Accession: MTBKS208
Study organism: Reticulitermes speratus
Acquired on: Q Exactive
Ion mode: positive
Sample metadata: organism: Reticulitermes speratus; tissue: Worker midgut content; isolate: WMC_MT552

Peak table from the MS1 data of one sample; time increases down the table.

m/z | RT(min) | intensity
354.9324 | 14.66 | 2.6e4
554.8699 | 14.66 | 2.3e4
262.0690 | 14.66 | 2.2e4
465.2414 | 14.68 | 4.3e4
794.3251 | 14.68 | 2.6e4
377.0185 | 14.68 | 2.6e4
455.2856 | 14.72 | 6.6e4
481.2854 | 14.72 | 5.1e4
471.2598 | 14.72 | 3.8e4
323.9569 | 14.72 | 3.0e4
338.0089 | 14.72 | 2.4e4
456.3797 | 14.75 | 6.0e4
379.2487 | 14.75 | 5.6e4
325.3215 | 14.75 | 4.9e4
292.0282 | 14.75 | 2.4e4
565.3627 | 14.75 | 2.3e4
245.2263 | 14.78 | 9.6e4
483.4089 | 14.78 | 8.2e4
318.2193 | 14.78 | 7.4e4
364.2158 | 14.78 | 4.4e4
251.1853 | 14.78 | 3.1e4
318.1531 | 14.78 | 2.8e4
304.3048 | 14.78 | 2.2e4
439.2380 | 14.82 | 2.7e4
335.9711 | 14.82 | 2.4e4
834.2396 | 14.82 | 2.2e4
380.9485 | 14.85 | 3.5e4
357.2358 | 14.85 | 3.4e4
238.9073 | 14.85 | 2.7e4
492.3239 | 14.88 | 4.1e4
356.0757 | 14.88 | 2.9e4
345.9400 | 14.88 | 2.5e4
415.3418 | 14.88 | 2.2e4
490.3176 | 14.92 | 6.2e4
298.8774 | 14.95 | 4.2e4
828.5157 | 14.95 | 2.2e4
502.2908 | 14.98 | 4.6e4
352.3209 | 15.00 | 1.3e5
312.3624 | 15.00 | 1.0e5
480.2342 | 15.03 | 2.5e4
555.3536 | 15.03 | 2.4e4
322.8683 | 15.03 | 2.4e4
333.2999 | 15.06 | 2.2e4
395.2767 | 15.09 | 3.0e4
394.3528 | 15.12 | 1.3e5
399.3217 | 15.12 | 6.6e4
289.2736 | 15.12 | 2.2e4
530.2856 | 15.15 | 1.1e5
546.2598 | 15.17 | 3.9e4
552.2678 | 15.17 | 2.9e4
239.1641 | 15.17 | 2.4e4
330.0085 | 15.17 | 2.3e4
365.8667 | 15.21 | 2.3e4
760.2210 | 15.24 | 5.8e4
241.2036 | 15.26 | 2.4e4
414.2694 | 15.26 | 2.3e4
296.9708 | 15.28 | 2.5e4
313.1434 | 15.28 | 2.4e4
335.0328 | 15.28 | 2.3e4
304.2664 | 15.31 | 4.5e4
533.8430 | 15.31 | 3.9e4
512.3304 | 15.31 | 3.4e4
304.2628 | 15.31 | 2.7e4
474.1355 | 15.31 | 2.3e4
350.3264 | 15.35 | 3.5e4
262.0690 | 15.38 | 2.4e4
433.3037 | 15.43 | 1.2e5
449.2778 | 15.43 | 4.1e4
224.0117 | 15.46 | 2.2e4
289.8891 | 15.46 | 2.1e4
517.4092 | 15.49 | 7.3e4
390.3367 | 15.52 | 6.1e4
384.8380 | 15.54 | 2.3e4
247.0865 | 15.54 | 2.2e4
251.2005 | 15.57 | 3.3e4
828.5169 | 15.57 | 2.4e4
632.3926 | 15.59 | 4.0e4
430.3890 | 15.59 | 2.3e4
346.9844 | 15.59 | 2.3e4
332.2795 | 15.62 | 4.9e4
480.2346 | 15.62 | 2.6e4
262.1652 | 15.62 | 2.2e4
555.3535 | 15.65 | 2.2e4
770.4449 | 15.68 | 3.0e4
414.2695 | 15.71 | 2.9e4
549.4242 | 15.74 | 3.4e4
716.5517 | 15.74 | 2.9e4
435.3946 | 15.77 | 1.0e5
369.3839 | 15.77 | 7.0e4
343.2843 | 15.77 | 2.8e4
508.3039 | 15.77 | 2.5e4
653.4151 | 15.82 | 2.7e4
304.2656 | 15.84 | 5.0e4
282.9049 | 15.84 | 2.6e4
513.8428 | 15.84 | 2.5e4
361.9933 | 15.84 | 2.5e4
285.2212 | 15.87 | 1.3e5
372.2566 | 15.87 | 4.3e4
389.2833 | 15.87 | 3.4e4
380.9484 | 15.89 | 2.7e4
